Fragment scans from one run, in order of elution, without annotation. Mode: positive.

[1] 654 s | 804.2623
163.057  23 | 167.054  27 | 237.080  999 | 238.081  210 | 239.079  109 | 311.101  48 | 312.097  25

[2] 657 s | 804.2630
237.080  999 | 238.081  214 | 239.076  108 | 311.095  87

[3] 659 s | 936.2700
167.056  116 | 225.046  141 | 237.079  166 | 285.011  108 | 299.062  497 | 355.071  999 | 356.073  259 | 359.028  562 | 360.021  113 | 371.101  275 | 429.092  304 | 430.089  128 | 431.079  107 | 445.128  137

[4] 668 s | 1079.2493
299.063  358 | 355.070  914 | 356.068  650 | 357.065  767 | 358.072  391 | 359.028  604 | 359.064  253 | 360.028  343 | 361.024  423 | 371.098  326 | 373.096  559 | 431.081  317 | 1077.263  999 | 1079.255  859

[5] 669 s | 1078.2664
299.059  383 | 300.062  322 | 301.060  262 | 355.069  999 | 356.071  703 | 357.066  494 | 359.027  434 | 371.102  688 | 372.103  339 | 373.096  470 | 429.086  299 | 430.089  268 | 431.090  327 | 1078.265  530

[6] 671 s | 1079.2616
299.060  639 | 300.061  339 | 355.073  999 | 356.069  596 | 357.068  671 | 358.068  355 | 359.030  408 | 361.028  370 | 371.098  476 | 372.101  379 | 373.093  318 | 431.084  343 | 1077.264  723 | 1079.256  599

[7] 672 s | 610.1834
149.046  146 | 167.056  555 | 225.043  213 | 239.094  867 | 267.002  201 | 285.010  800 | 299.061  769 | 300.062  189 | 303.020  169 | 355.068  999 | 356.068  320 | 357.066  221 | 415.037  129 | 418.990  326

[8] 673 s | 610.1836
167.056  746 | 221.087  195 | 239.095  997 | 240.098  345 | 266.997  159 | 285.011  687 | 286.010  218 | 299.065  916 | 300.065  276 | 344.977  163 | 355.069  999 | 356.074  418 | 357.069  207 | 418.996  213

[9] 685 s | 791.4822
124.939  43 | 125.132  114 | 176.994  59 | 195.004  46 | 198.975  999 | 216.979  51 | 239.237  66 | 313.271  116 | 314.273  52 | 337.265  66 | 575.502  626 | 576.506  166 | 609.490  44 | 791.482  486

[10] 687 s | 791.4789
119.088  42 | 123.115  42 | 194.999  56 | 198.973  999 | 200.982  58 | 216.984  52 | 239.236  59 | 313.273  69 | 325.207  75 | 337.275  86 | 437.200  83 | 575.503  407 | 576.517  150 | 791.470  287

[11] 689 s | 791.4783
195.007  84 | 198.974  999 | 216.984  174 | 247.064  73 | 251.067  63 | 263.237  68 | 313.263  92 | 333.163  64 | 337.272  83 | 489.257  133 | 575.505  495 | 576.502  346 | 717.426  52 | 791.482  772

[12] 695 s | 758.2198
167.056  461 | 221.084  113 | 225.045  218 | 239.095  495 | 299.062  999 | 300.064  281 | 301.057  136 | 344.979  106 | 355.067  315 | 356.072  114 | 359.027  684 | 360.030  177 | 415.038  217 | 429.086  200

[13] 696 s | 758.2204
167.055  394 | 225.043  290 | 239.095  470 | 281.051  130 | 299.061  999 | 300.062  249 | 301.059  131 | 344.977  122 | 355.069  293 | 359.028  554 | 360.029  151 | 415.037  275 | 429.088  211 | 503.107  138

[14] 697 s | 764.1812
167.056  533 | 225.044  322 | 239.095  510 | 241.093  307 | 299.061  999 | 300.062  665 | 301.059  912 | 302.061  273 | 357.068  326 | 359.028  439 | 360.027  320 | 361.025  667 | 417.035  385 | 764.173  627

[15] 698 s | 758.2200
149.045  120 | 167.055  417 | 225.043  280 | 239.095  428 | 281.051  147 | 299.061  999 | 300.062  249 | 301.059  125 | 344.977  140 | 355.069  274 | 359.028  598 | 360.028  197 | 415.036  280 | 429.089  171

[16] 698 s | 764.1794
167.055  572 | 225.042  357 | 239.095  545 | 240.096  320 | 241.093  377 | 299.061  999 | 300.063  788 | 301.060  881 | 302.060  306 | 359.027  434 | 360.028  406 | 361.025  737 | 362.027  327 | 764.175  724

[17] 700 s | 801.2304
167.055  441 | 225.043  207 | 239.095  479 | 281.050  152 | 299.062  999 | 300.064  229 | 301.061  133 | 355.071  199 | 359.028  438 | 360.029  220 | 361.025  93 | 415.036  201 | 416.031  106 | 429.087  99

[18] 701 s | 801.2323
167.056  337 | 225.044  216 | 226.044  119 | 239.096  460 | 240.095  101 | 281.052  130 | 299.061  999 | 300.062  259 | 301.057  136 | 355.070  209 | 359.030  511 | 360.030  181 | 415.037  233 | 429.090  152

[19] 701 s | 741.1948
167.055  293 | 195.003  694 | 225.043  219 | 239.093  349 | 281.050  127 | 285.014  142 | 299.062  999 | 300.059  391 | 341.018  135 | 344.985  128 | 359.029  586 | 360.026  118 | 361.026  152 | 415.037  172

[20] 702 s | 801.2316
149.044  108 | 167.055  261 | 225.041  236 | 239.095  306 | 281.052  133 | 285.010  100 | 299.061  999 | 300.062  221 | 301.057  106 | 355.071  152 | 359.026  427 | 360.032  118 | 415.036  276 | 429.088  186

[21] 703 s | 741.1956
149.042  101 | 167.057  246 | 195.004  999 | 225.044  205 | 239.092  242 | 281.054  103 | 284.999  121 | 299.063  462 | 300.062  245 | 344.976  145 | 355.065  113 | 359.026  152 | 415.037  150 | 549.488  113

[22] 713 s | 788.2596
95.087  28 | 169.062  25 | 187.031  26 | 195.001  26 | 198.975  48 | 223.063  28 | 225.048  24 | 237.079  999 | 238.081  254 | 239.081  103 | 239.237  22 | 311.097  23 | 355.072  26 | 575.510  54

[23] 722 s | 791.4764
109.104  94 | 118.084  72 | 137.105  79 | 177.147  66 | 198.974  999 | 237.083  113 | 313.273  87 | 326.204  70 | 437.203  87 | 489.246  105 | 575.502  501 | 576.497  188 | 741.446  79 | 791.477  660

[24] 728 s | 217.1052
95.062  74 | 132.053  81 | 135.094  65 | 138.090  70 | 146.088  66 | 147.037  85 | 159.093  66 | 160.093  64 | 175.097  95 | 177.140  67 | 178.055  103 | 199.099  67 | 203.126  63 | 217.105  999

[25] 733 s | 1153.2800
299.066  168 | 300.068  90 | 355.071  211 | 356.071  223 | 357.067  257 | 358.066  90 | 359.029  196 | 371.102  142 | 373.098  139 | 374.089  110 | 430.094  103 | 431.085  134 | 1151.280  839 | 1153.278  999

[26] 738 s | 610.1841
149.045  180 | 167.056  413 | 239.096  967 | 240.098  156 | 285.010  697 | 286.010  195 | 299.059  613 | 300.061  209 | 303.023  247 | 344.978  160 | 355.070  999 | 356.068  410 | 357.068  236 | 418.997  295

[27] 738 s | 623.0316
331.953  173 | 351.960  114 | 353.954  108 | 393.971  308 | 413.978  227 | 415.969  203 | 455.986  226 | 475.992  337 | 477.987  453 | 540.004  999 | 541.001  140 | 558.019  356 | 559.022  86 | 623.032  992

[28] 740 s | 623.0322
289.949  73 | 331.956  102 | 351.960  79 | 393.969  217 | 413.977  123 | 415.971  167 | 455.986  128 | 457.979  72 | 475.996  180 | 477.989  344 | 540.005  999 | 541.007  115 | 558.016  254 | 623.030  874

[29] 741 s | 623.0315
331.956  114 | 351.959  111 | 393.972  210 | 395.966  66 | 413.980  96 | 415.974  145 | 455.987  144 | 457.986  68 | 475.993  194 | 477.990  305 | 540.005  999 | 541.006  112 | 558.018  305 | 623.032  769

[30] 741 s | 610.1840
149.045  114 | 167.055  513 | 239.096  672 | 240.095  167 | 267.005  137 | 285.010  593 | 286.012  143 | 299.061  473 | 300.064  173 | 355.070  999 | 356.071  304 | 357.073  173 | 415.037  115 | 418.992  180

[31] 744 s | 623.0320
289.943  83 | 331.953  97 | 351.960  77 | 393.971  272 | 413.978  146 | 415.971  187 | 455.986  227 | 457.983  58 | 475.993  254 | 477.988  400 | 540.006  999 | 541.008  128 | 558.015  356 | 623.033  785

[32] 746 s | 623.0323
289.940  80 | 329.956  54 | 331.953  120 | 353.956  57 | 393.970  200 | 413.975  142 | 415.971  132 | 455.990  185 | 475.995  182 | 477.988  376 | 540.005  999 | 541.006  99 | 558.017  354 | 623.031  945

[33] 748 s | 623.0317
289.944  71 | 331.955  117 | 351.959  89 | 393.970  232 | 413.978  152 | 415.970  128 | 455.989  157 | 457.981  55 | 475.995  213 | 477.989  380 | 540.005  999 | 541.011  109 | 558.016  331 | 623.032  933

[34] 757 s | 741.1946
149.047  97 | 167.054  475 | 225.045  169 | 239.094  343 | 281.054  145 | 299.061  999 | 300.064  291 | 301.057  97 | 344.977  176 | 355.072  191 | 359.028  689 | 360.029  170 | 415.034  243 | 416.035  102

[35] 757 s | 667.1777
167.056  141 | 225.044  142 | 239.096  136 | 285.009  82 | 299.064  59 | 300.062  49 | 303.020  57 | 359.029  375 | 360.026  80 | 361.027  56 | 429.087  53 | 540.001  47 | 622.030  999 | 623.032  178

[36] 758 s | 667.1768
167.054  114 | 225.041  135 | 239.097  132 | 285.011  53 | 299.059  60 | 341.016  66 | 343.002  48 | 355.072  71 | 359.028  375 | 360.029  77 | 430.089  42 | 540.005  60 | 622.031  999 | 623.035  107

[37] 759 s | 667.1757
167.056  132 | 225.042  118 | 239.094  168 | 285.009  105 | 299.061  55 | 300.067  47 | 355.071  85 | 359.029  404 | 360.029  142 | 361.026  54 | 429.083  50 | 540.007  139 | 622.028  999 | 623.028  136

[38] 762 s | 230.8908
95.075  352 | 98.045  300 | 124.088  655 | 125.090  266 | 131.973  389 | 149.083  633 | 149.944  274 | 168.929  300 | 170.922  322 | 172.080  333 | 174.902  266 | 186.915  266 | 189.112  500 | 210.921  999

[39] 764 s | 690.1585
225.049  391 | 239.091  333 | 240.097  425 | 241.096  414 | 343.015  337 | 356.071  313 | 359.029  698 | 360.025  580 | 361.027  803 | 362.022  303 | 431.082  341 | 432.087  320 | 602.015  493 | 690.162  999

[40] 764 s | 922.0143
104.072  72 | 169.034  67 | 266.910  90 | 301.019  61 | 504.742  81 | 622.033  315 | 623.039  75 | 642.960  68 | 703.787  60 | 705.972  67 | 754.706  56 | 789.984  77 | 802.870  56 | 922.012  999

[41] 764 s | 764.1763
167.058  526 | 225.041  367 | 239.094  450 | 299.060  999 | 300.063  675 | 301.060  780 | 359.028  422 | 360.029  396 | 361.026  645 | 417.037  361 | 602.019  539 | 677.963  332 | 695.974  649 | 764.172  955

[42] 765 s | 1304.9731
622.028  322 | 623.024  93 | 685.956  106 | 701.964  999 | 702.975  154 | 703.960  538 | 704.954  115 | 711.939  78 | 724.987  105 | 843.629  72 | 930.244  71 | 951.836  80 | 1116.372  74 | 1304.974  163

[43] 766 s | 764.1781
167.055  467 | 225.044  577 | 239.094  477 | 241.093  398 | 299.060  955 | 300.064  488 | 301.058  709 | 359.026  397 | 360.028  514 | 361.026  815 | 417.034  477 | 677.962  647 | 695.969  808 | 764.177  999

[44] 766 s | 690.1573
167.055  325 | 239.097  442 | 240.094  289 | 241.094  214 | 287.006  297 | 357.064  348 | 359.029  454 | 360.029  564 | 361.024  567 | 362.029  380 | 431.094  290 | 540.007  403 | 602.032  330 | 690.157  999

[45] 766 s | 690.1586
167.058  307 | 169.051  253 | 225.042  385 | 226.045  257 | 227.039  242 | 239.095  367 | 357.069  291 | 359.031  297 | 361.028  660 | 362.031  281 | 432.086  255 | 540.006  552 | 602.026  455 | 690.162  999

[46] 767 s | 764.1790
167.056  715 | 225.044  346 | 239.096  421 | 299.063  725 | 300.060  532 | 301.060  967 | 359.028  309 | 361.028  656 | 431.089  325 | 540.001  403 | 602.030  362 | 677.969  582 | 695.976  465 | 764.186  999

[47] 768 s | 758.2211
167.056  436 | 225.043  265 | 239.095  511 | 281.052  109 | 299.062  999 | 300.063  303 | 301.061  172 | 344.975  145 | 355.070  276 | 359.029  554 | 360.028  165 | 361.026  118 | 415.038  227 | 429.090  127

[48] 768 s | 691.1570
225.041  109 | 239.097  145 | 241.090  100 | 301.064  140 | 357.058  101 | 360.033  103 | 361.023  111 | 362.031  174 | 431.083  131 | 540.004  253 | 602.032  424 | 622.034  126 | 689.157  999 | 691.157  468

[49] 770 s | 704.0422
181.017  92 | 230.888  71 | 355.068  124 | 502.733  69 | 515.780  67 | 537.702  79 | 578.338  91 | 579.627  67 | 622.015  104 | 631.109  67 | 644.017  999 | 645.010  172 | 685.968  73 | 688.623  69

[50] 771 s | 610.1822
167.056  278 | 239.096  582 | 240.099  167 | 281.051  154 | 285.013  440 | 299.061  691 | 300.066  120 | 301.055  109 | 303.020  86 | 344.968  135 | 355.069  999 | 356.068  222 | 357.068  186 | 418.993  202

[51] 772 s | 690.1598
225.041  260 | 226.041  188 | 239.095  400 | 301.056  187 | 355.074  188 | 356.073  199 | 359.028  316 | 360.031  182 | 361.026  464 | 362.025  368 | 431.089  240 | 540.010  330 | 602.020  544 | 690.162  999

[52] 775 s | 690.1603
167.053  287 | 239.097  515 | 241.093  414 | 299.061  274 | 343.020  292 | 357.068  288 | 359.027  343 | 360.034  331 | 361.025  800 | 362.026  577 | 432.087  387 | 540.007  300 | 602.026  967 | 690.156  999

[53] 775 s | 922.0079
208.971  108 | 301.144  119 | 406.976  59 | 430.105  61 | 479.916  94 | 540.002  60 | 606.084  68 | 622.033  102 | 643.884  58 | 748.434  64 | 761.040  62 | 778.802  61 | 827.727  79 | 922.012  999

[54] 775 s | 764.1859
225.043  431 | 239.093  603 | 281.053  257 | 299.061  999 | 300.063  582 | 301.061  975 | 357.067  330 | 360.032  564 | 361.028  514 | 431.091  309 | 677.968  396 | 695.987  306 | 721.954  246 | 739.968  218

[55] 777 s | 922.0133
173.062  54 | 225.044  53 | 301.137  78 | 355.083  58 | 503.801  61 | 600.795  53 | 622.026  171 | 632.705  71 | 684.000  50 | 693.947  57 | 701.066  76 | 735.062  72 | 749.410  53 | 922.013  999

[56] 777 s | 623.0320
289.944  77 | 331.954  109 | 351.960  96 | 393.970  237 | 413.976  135 | 415.973  151 | 455.988  204 | 457.982  63 | 475.995  199 | 477.990  402 | 540.006  999 | 541.009  116 | 558.015  318 | 623.032  943

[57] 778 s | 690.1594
225.051  278 | 239.097  377 | 241.089  431 | 285.011  259 | 356.068  315 | 357.066  312 | 359.030  466 | 360.026  396 | 361.025  611 | 362.027  339 | 432.090  256 | 540.004  522 | 602.029  652 | 690.157  999

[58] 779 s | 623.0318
289.944  70 | 331.954  96 | 351.961  60 | 393.971  203 | 413.977  110 | 415.975  130 | 455.988  191 | 457.982  55 | 475.994  211 | 477.989  346 | 540.005  999 | 541.009  107 | 558.016  352 | 623.032  962

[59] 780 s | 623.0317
289.944  87 | 331.954  131 | 351.960  81 | 353.956  61 | 393.970  210 | 413.978  150 | 415.972  142 | 455.987  219 | 475.993  217 | 477.989  374 | 540.006  999 | 541.010  123 | 558.016  384 | 623.032  990

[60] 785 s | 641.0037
237.081  479 | 238.077  243 | 290.946  181 | 337.824  192 | 450.736  243 | 477.843  192 | 530.791  260 | 540.008  226 | 582.010  233 | 602.022  999 | 622.041  236 | 641.002  185

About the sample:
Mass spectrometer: maXis
Sample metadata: method: C18 reversed phase LC, maXis Q-TOF, ESI positive; run type: blank
Data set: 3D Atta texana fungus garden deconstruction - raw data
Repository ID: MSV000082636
